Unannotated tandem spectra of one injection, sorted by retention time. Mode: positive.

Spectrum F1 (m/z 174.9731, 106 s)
mass/charge: 81.956,97.992,106.995,115.039,128.950,133.975,155.991,158.002,158.966,174.972
height: 36,33,33,23,23,23,21,30,26,100

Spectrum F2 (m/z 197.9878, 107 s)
mass/charge: 155.964,156.964,158.981,174.970,175.128,175.968,176.017,176.968,188.031,192.974
height: 22,32,28,100,34,25,33,29,35,23

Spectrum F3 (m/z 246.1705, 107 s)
mass/charge: 135.053,177.041,180.018,186.995,193.962,206.015,215.111,221.985,229.205,246.172
height: 100,29,31,27,31,34,34,33,32,55

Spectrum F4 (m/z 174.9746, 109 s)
mass/charge: 106.989,134.971,135.168,136.077,145.059,150.011,151.006,156.956,158.008,174.972
height: 39,44,39,100,46,41,38,44,80,97

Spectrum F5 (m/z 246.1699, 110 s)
mass/charge: 86.098,119.112,130.049,135.056,204.988,212.923,227.138,246.168
height: 23,12,39,100,27,34,37,42

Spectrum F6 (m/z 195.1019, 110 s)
mass/charge: 135.052,136.072,154.003,154.079,157.817,166.047,172.973,176.993,177.131,182.121
height: 100,40,37,17,35,40,42,44,52,31

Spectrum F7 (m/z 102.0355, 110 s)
mass/charge: 79.017,80.019,84.963,88.024,97.028,99.061,99.888,100.051
height: 84,9,11,100,33,4,3,3

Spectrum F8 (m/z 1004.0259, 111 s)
mass/charge: 84.914,107.972,183.099,235.090,319.221,621.929,842.770,874.872,922.012,943.991
height: 32,27,21,25,23,27,24,21,28,100

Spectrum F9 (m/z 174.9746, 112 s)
mass/charge: 106.991,124.998,131.045,156.961,157.962,158.002,158.122
height: 66,39,44,100,56,50,40

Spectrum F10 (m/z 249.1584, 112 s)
mass/charge: 128.061,136.070,137.075,179.007,206.132,207.101,207.198,216.110,236.984,249.156
height: 40,34,35,34,40,55,52,42,44,100

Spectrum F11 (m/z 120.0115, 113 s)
mass/charge: 100.035,101.948,102.026,105.983,120.011
height: 21,11,22,24,100

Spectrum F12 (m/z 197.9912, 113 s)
mass/charge: 134.939,135.080,136.039,140.958,156.956,174.971,175.966,176.005,192.979,196.131
height: 48,41,40,49,49,100,45,38,41,43

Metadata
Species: Homo sapiens
MS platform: maXis
Extract: ethanol-water (1:1)
Clinical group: healthy
Material: hand skin swab
Method: C18 reverse phase, ESI positive, maXis
Study: Trace detection of skin molecules on objects Volunteers 1-11 MS/MS Data
